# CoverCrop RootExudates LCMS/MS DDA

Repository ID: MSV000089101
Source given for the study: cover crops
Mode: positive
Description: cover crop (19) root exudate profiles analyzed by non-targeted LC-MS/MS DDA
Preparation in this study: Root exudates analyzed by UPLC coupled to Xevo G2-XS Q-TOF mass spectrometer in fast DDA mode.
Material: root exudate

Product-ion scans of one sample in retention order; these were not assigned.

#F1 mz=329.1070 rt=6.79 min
strong (>30%): 93.073 97.106 159.123 187.121 209.134 211.124 247.131 251.098 265.160 269.053 269.109 269.118 270.120 280.069 287.171 288.151 288.176 288.186 289.183 289.192
medium (5-30%): 173.085 183.068 190.088 241.128 268.072 276.207 288.229 293.202

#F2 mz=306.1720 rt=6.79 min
strong (>30%): 83.056 93.071 95.055 147.084 153.096 159.079 171.105 181.084 184.066 191.104 196.093 200.110 206.042 207.017 207.114 208.008 211.114 226.066 231.138 233.129 237.152 243.186 247.116 248.157 250.154 288.128 290.209 306.175

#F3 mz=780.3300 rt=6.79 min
strong (>30%): 269.094 560.252
medium (5-30%): 203.080 270.096 416.172 433.159 515.222 515.245 516.238 532.268 534.203 561.250 762.321 763.339 780.341
weak (<5%): 221.089 221.100 249.126 398.146 416.155 440.357 471.182 487.231 516.193 542.239 543.243 561.270 761.915

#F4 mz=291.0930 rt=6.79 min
strong (>30%): 105.034
medium (5-30%): 77.040 173.060 185.095
weak (<5%): 106.040 111.051 174.065

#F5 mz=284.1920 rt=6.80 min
strong (>30%): 138.128 166.123
medium (5-30%): 93.071 100.113 121.101 139.127
weak (<5%): 67.056 79.054 81.071 82.067 83.086 96.081 97.103 139.108 139.116 139.135 156.139 167.132 238.215

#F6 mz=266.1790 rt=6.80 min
strong (>30%): 93.070 121.102 138.127 166.127
medium (5-30%): 55.055 79.058 83.083 83.089 93.080 95.085 98.096 100.109 105.068 122.036 138.135 143.055 149.020 150.029 172.115 193.004 207.033 208.032 209.031 209.112 210.034 221.121 236.153 248.150

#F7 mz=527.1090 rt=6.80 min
strong (>30%): 149.027 207.061 265.106 265.116 266.108 445.155 457.208 491.189
medium (5-30%): 135.116 252.201 271.076 274.285 297.141 307.209 325.029 343.209 356.195 379.209 382.196 408.102 411.074 419.091 443.212 447.252 468.318 471.887 486.160 490.239

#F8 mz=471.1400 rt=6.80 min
strong (>30%): 149.023 207.066 265.108
medium (5-30%): 150.028 161.069 189.064 208.066
weak (<5%): 105.029 139.042 161.058 185.087 189.051 252.195 266.105 266.121 453.198

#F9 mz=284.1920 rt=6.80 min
strong (>30%): 138.128 166.123
medium (5-30%): 93.070 121.103 139.130
weak (<5%): 82.066 83.087 91.059 95.086 96.083 97.099 100.115 111.117 122.106 139.121 156.130 167.125 167.135 238.216

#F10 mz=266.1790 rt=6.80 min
strong (>30%): 93.068 121.103 123.093 138.125 170.104 207.035 209.034 236.144 238.156
medium (5-30%): 79.061 81.076 82.069 83.084 91.052 109.067 109.073 109.100 119.084 124.996 130.035 138.133 139.130 149.018 151.081 165.068 166.134 191.008 207.024

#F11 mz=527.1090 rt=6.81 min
strong (>30%): 149.101 207.063 265.112 312.080
medium (5-30%): 98.985 149.022 173.130 175.117 178.085 180.108 216.128 245.119 301.062 328.199 339.150 373.214 389.182 421.174 429.322 436.227 439.215 446.046 447.888 470.255 486.009 498.231 505.245 509.321

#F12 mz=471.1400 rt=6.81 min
strong (>30%): 149.024 207.068 265.107
medium (5-30%): 161.061 208.066 265.119
weak (<5%): 112.085 152.110 190.062 433.739

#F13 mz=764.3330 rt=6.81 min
strong (>30%): 269.092 515.230
medium (5-30%): 251.083 270.093 398.155 416.158 417.161 516.231 560.250
weak (<5%): 159.097 270.111 416.172 497.233 500.202 516.251 518.226 532.248 561.251 647.256 736.337

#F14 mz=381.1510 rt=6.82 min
strong (>30%): 149.061 163.087 167.113 196.096 208.138 221.132 229.042 241.195 258.870 264.212 284.088 295.153
medium (5-30%): 72.082 81.066 95.085 108.055 139.048 141.138 149.052 170.043 237.076 243.082 278.974 289.230 296.124 305.124 350.200 363.170

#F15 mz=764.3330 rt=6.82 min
strong (>30%): 269.091 515.227
medium (5-30%): 251.084 269.109 270.094 398.152 417.157 516.236 560.235 560.255 561.252
weak (<5%): 225.065 389.183 399.140 416.163 497.213 500.188 518.196 589.396 647.253 647.281 728.133 764.331

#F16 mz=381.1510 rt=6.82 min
strong (>30%): 96.049 109.107 140.115 141.084 146.086 147.047 149.061 183.044 194.058 210.088 215.026 253.177 263.106 265.098 270.190 281.091 299.189 308.234 313.859 323.142 341.194 363.160 364.193
medium (5-30%): 102.065 123.113 212.151 237.118 271.164

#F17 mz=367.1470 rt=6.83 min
strong (>30%): 80.025 105.071 111.047 123.116 142.945 159.126 163.082 173.026 180.073 181.129 191.109 211.160 215.910 227.186 267.037 267.145 268.241 280.009 281.140 285.211 293.146 309.156 325.279 327.188 329.225 330.229 349.155 350.247

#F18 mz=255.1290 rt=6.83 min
strong (>30%): 79.056 81.069 91.055 95.053 105.073 109.096 109.103 119.084 123.117 125.093 130.068 132.988 135.082 137.027 137.097 142.008 156.052 159.118 179.081 186.105 186.127 198.130 208.108 209.114 213.158 223.129 226.170 238.170

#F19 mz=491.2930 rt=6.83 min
strong (>30%): 105.073 234.033 236.131 279.031 281.114 344.155 354.118 386.298 403.259 405.889 433.272 437.321 455.202 483.785
medium (5-30%): 167.130 176.031 235.916 279.188 283.074 291.175 310.160 359.158 360.117 368.170 383.195 403.313 418.225 469.302

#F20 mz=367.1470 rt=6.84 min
strong (>30%): 94.045 109.067 121.104 175.070 193.081 265.145 268.232 339.205 349.203
medium (5-30%): 125.094 134.064 163.074 165.099 175.138 191.105 195.173 215.123 239.137 266.145 279.008 285.069 309.158 327.195 329.218 329.232 332.039 339.105 350.199

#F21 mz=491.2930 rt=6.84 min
strong (>30%): 102.059 114.088 174.030 245.076 290.051 322.172 329.181 329.277 363.131 366.762 376.207 385.262 410.271 417.228 428.214 433.092 433.261 438.206 456.271 469.318 469.336 473.221
medium (5-30%): 163.113 195.067 207.167 228.031 291.118 422.823

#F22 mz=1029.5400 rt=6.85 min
strong (>30%): 423.362
medium (5-30%): 405.353 424.366 527.373 581.384 582.388 599.395 883.471
weak (<5%): 305.087 309.118 406.353 509.362 528.374 600.397 703.407 884.478

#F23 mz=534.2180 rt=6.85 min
strong (>30%): 99.009 133.083 139.080 230.063 271.231 283.068 285.116 292.034 315.158 320.156 338.049 371.202 378.270 391.031 398.772 398.986 417.148 418.293 446.390 466.225 477.335 494.196 504.759 505.276 507.232 512.311 516.328 517.173

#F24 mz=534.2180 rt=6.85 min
strong (>30%): 133.100 191.112 245.156 374.131 406.301 516.264 524.792
medium (5-30%): 131.071 137.067 142.113 163.057 177.104 234.119 243.216 257.077 271.187 272.149 278.099 306.199 343.093 354.017 361.157 394.186 423.231 485.684 487.231 488.253 507.383

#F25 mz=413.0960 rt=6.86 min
strong (>30%): 149.023 189.055 297.040
medium (5-30%): 207.067 298.047 355.082
weak (<5%): 150.026 190.056 247.097 356.083

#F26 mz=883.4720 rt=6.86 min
strong (>30%): 423.363 453.117
medium (5-30%): 405.352 424.367 454.110 581.380 599.396
weak (<5%): 145.048 163.056 217.197 365.323 406.359 454.128 509.368 510.366 582.387 599.378 600.400 600.415

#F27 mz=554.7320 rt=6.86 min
strong (>30%): 469.082 481.092 534.240 541.109
medium (5-30%): 121.109 133.106 134.110 147.115 149.117 161.139 179.177 191.116 205.199 207.181 209.083 261.021 271.070 305.107 311.240 335.022 352.991 407.092 415.044 462.281 482.096 534.742 535.236 537.319

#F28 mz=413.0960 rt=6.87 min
strong (>30%): 149.023 189.055 297.040
medium (5-30%): 207.066 298.043 355.083
weak (<5%): 121.030 150.028 190.058 247.098 356.087

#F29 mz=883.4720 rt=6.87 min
strong (>30%): 453.116
medium (5-30%): 423.362 454.122
weak (<5%): 405.349 424.371

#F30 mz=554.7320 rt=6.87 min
strong (>30%): 271.056 352.998 469.071 469.085 469.103 481.082 481.103 534.243 534.750
medium (5-30%): 89.058 133.103 207.067 236.043 333.219 386.140 411.025 411.042 443.778 495.219 496.237 519.267 534.225 534.266 534.293 535.758 538.305 545.801 546.291

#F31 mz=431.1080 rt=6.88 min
strong (>30%): 149.023 207.065 297.039
medium (5-30%): 189.055 208.070 265.108 355.082
weak (<5%): 121.028 150.027 298.047 356.087

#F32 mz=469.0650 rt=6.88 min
strong (>30%): 102.073 109.063 133.088 137.096 139.137 175.064 189.064 191.140 207.061 228.005 228.158 229.180 268.209 287.152 295.063 297.034 301.140 309.006 344.254 354.084 393.063 409.299 411.039 423.321 426.965 450.547 451.134 451.255

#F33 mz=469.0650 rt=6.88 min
strong (>30%): 119.086 131.098 149.027 191.013 205.055 207.069 225.121 229.056 234.003 245.048 265.109 270.147 290.142 318.174 324.181 326.279 328.022 352.089 394.069 407.327 409.260 411.042 413.129 429.232 437.252 439.362 441.727 451.251

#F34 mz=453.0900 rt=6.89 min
strong (>30%): 149.024 207.065 229.047 265.107
medium (5-30%): 171.005 208.069 266.111
weak (<5%): 150.027 189.056 208.078 230.053

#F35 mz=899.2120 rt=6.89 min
strong (>30%): 899.207
medium (5-30%): 469.084
weak (<5%): 265.068 352.996 411.028 411.048 536.253 881.190 882.208

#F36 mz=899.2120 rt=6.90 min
strong (>30%): 899.209
medium (5-30%): 469.082
weak (<5%): 178.132 265.105 319.211 352.995 353.015 411.042 437.174 453.127 468.214 470.085 594.893 597.181 618.094 660.182 763.407 842.170 880.996 881.214

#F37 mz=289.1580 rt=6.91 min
strong (>30%): 171.080
medium (5-30%): 128.065 129.068 141.071 143.083 143.093 164.113 169.098 171.090 172.087 183.121 229.123
weak (<5%): 96.083 105.032 120.080 125.062 129.075 155.082 155.090 167.088 168.091 183.109 188.118 190.014 193.105 197.099 211.112 249.128

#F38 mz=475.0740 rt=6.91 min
strong (>30%): 417.059
medium (5-30%): 149.036 166.118 229.044 229.055 251.031 261.176 265.107 269.035 269.053 359.016 418.053 418.068 457.216
weak (<5%): 111.118 149.015 164.105 171.000 185.053 189.094 260.133 270.060 292.996 301.192 332.274 351.235 383.341 391.253

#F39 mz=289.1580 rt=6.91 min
strong (>30%): 171.080
medium (5-30%): 143.086 143.098 155.084 157.099 172.078 172.088 183.122 192.111 229.116 229.138
weak (<5%): 81.034 87.051 106.050 119.086 125.098 128.062 145.065 149.048 163.069 183.106 187.124 196.090 212.113 229.126 249.087 271.131 271.243

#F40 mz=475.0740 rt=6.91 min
strong (>30%): 417.056
medium (5-30%): 86.099 114.095 127.043 149.031 154.024 171.007 207.060 207.073 229.046 229.057 230.052 251.033 265.105 265.116 266.109 268.189 269.033 335.238 359.016 360.010 418.050 418.071 442.244
weak (<5%): 243.085 348.147 353.011 390.184

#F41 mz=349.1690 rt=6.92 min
strong (>30%): 119.046 119.054 158.965 189.053 204.981 222.115 229.059 289.102 291.249 331.189
medium (5-30%): 69.068 69.987 109.104 111.080 117.075 123.046 129.077 157.103 159.116 184.124 205.021 216.034 219.099 250.158 272.153 291.146 291.163 295.109

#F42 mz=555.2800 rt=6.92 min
strong (>30%): 411.036 411.053 469.078 469.100
medium (5-30%): 126.052 188.112 221.155 237.139 239.159 261.153 283.178 301.112 327.200 339.774 352.998 353.012 367.170 395.206 396.230 399.147 439.723 526.783 526.801 536.979 537.272 546.292 546.308 546.799

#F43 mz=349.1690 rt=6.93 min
strong (>30%): 119.048 158.973
medium (5-30%): 110.976 111.048 120.070 125.097 132.092 135.107 168.067 171.005 171.120 177.088 184.072 189.058 190.053 204.032 220.950 222.112 225.117 227.007 263.125 267.099 274.083 280.024 285.146 289.104 290.101 308.128

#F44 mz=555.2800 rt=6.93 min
strong (>30%): 555.284
medium (5-30%): 352.992 411.036 411.069 469.083 470.094
weak (<5%): 154.092 184.181 204.979 264.100 270.163 320.122 331.094 341.149 354.175 367.175 409.187 411.022 422.816 424.208 424.935 439.175 455.226 470.074 502.372 526.292 526.776 546.311

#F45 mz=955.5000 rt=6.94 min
strong (>30%): 435.325 453.339 471.348 611.352 629.377
medium (5-30%): 243.183 424.329 436.333 453.116 454.336 454.356 472.352 472.368 550.425 581.383 612.352 630.372 647.378 809.444 810.450 947.350 955.505
weak (<5%): 377.284 405.305 453.095 562.980 793.458 810.470

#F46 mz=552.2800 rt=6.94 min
strong (>30%): 552.286
medium (5-30%): 209.121 253.237 263.249 302.140 337.138 383.275 412.045 413.051 470.086 492.106 523.277 543.269 543.301 543.794
weak (<5%): 152.117 218.091 233.052 256.211 281.152 340.135 349.177 390.946 420.169 456.489 523.803 524.284 543.244

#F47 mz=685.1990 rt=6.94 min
strong (>30%): 191.198 265.118 453.121 461.139
medium (5-30%): 109.102 207.064 207.073 219.180 229.057 242.223 265.106 289.200 305.100 331.084 377.071 380.089 395.185 462.152 505.336 521.931 527.065 600.090 623.313 623.334 627.265 640.376 644.999 650.681

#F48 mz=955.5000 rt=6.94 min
strong (>30%): 453.342 471.351 647.388
medium (5-30%): 109.100 111.048 147.074 309.109 435.324 454.332 454.350 472.351 581.408 611.340 611.362 612.373 629.373 629.390 630.376 648.375 789.432 809.430 810.437 938.563 955.505
weak (<5%): 436.327 611.394 617.419 648.397

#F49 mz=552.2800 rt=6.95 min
strong (>30%): 191.114 247.142 425.117 456.477 511.059 512.189 523.283 534.310 537.973 543.292 543.783
medium (5-30%): 141.099 155.053 209.126 245.117 343.087 409.090 411.029 412.041 413.050 447.993 450.996 470.113 509.288 511.349 520.816 523.780 543.809

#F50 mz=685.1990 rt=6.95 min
strong (>30%): 207.070 217.169 265.118 266.105 337.052 348.077 350.163 379.209 382.190 391.198 428.026 450.335 453.112 453.139 456.762 457.261 461.161 462.148 472.747 487.067 506.971 549.365 580.977 625.271 639.367 645.615 667.435 673.333

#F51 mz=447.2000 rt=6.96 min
strong (>30%): 149.025 207.065
medium (5-30%): 189.056 265.106 297.028 297.042 355.081 366.051 413.123
weak (<5%): 87.045 121.037 155.113 247.068 263.134 270.199 316.194 343.319 355.103
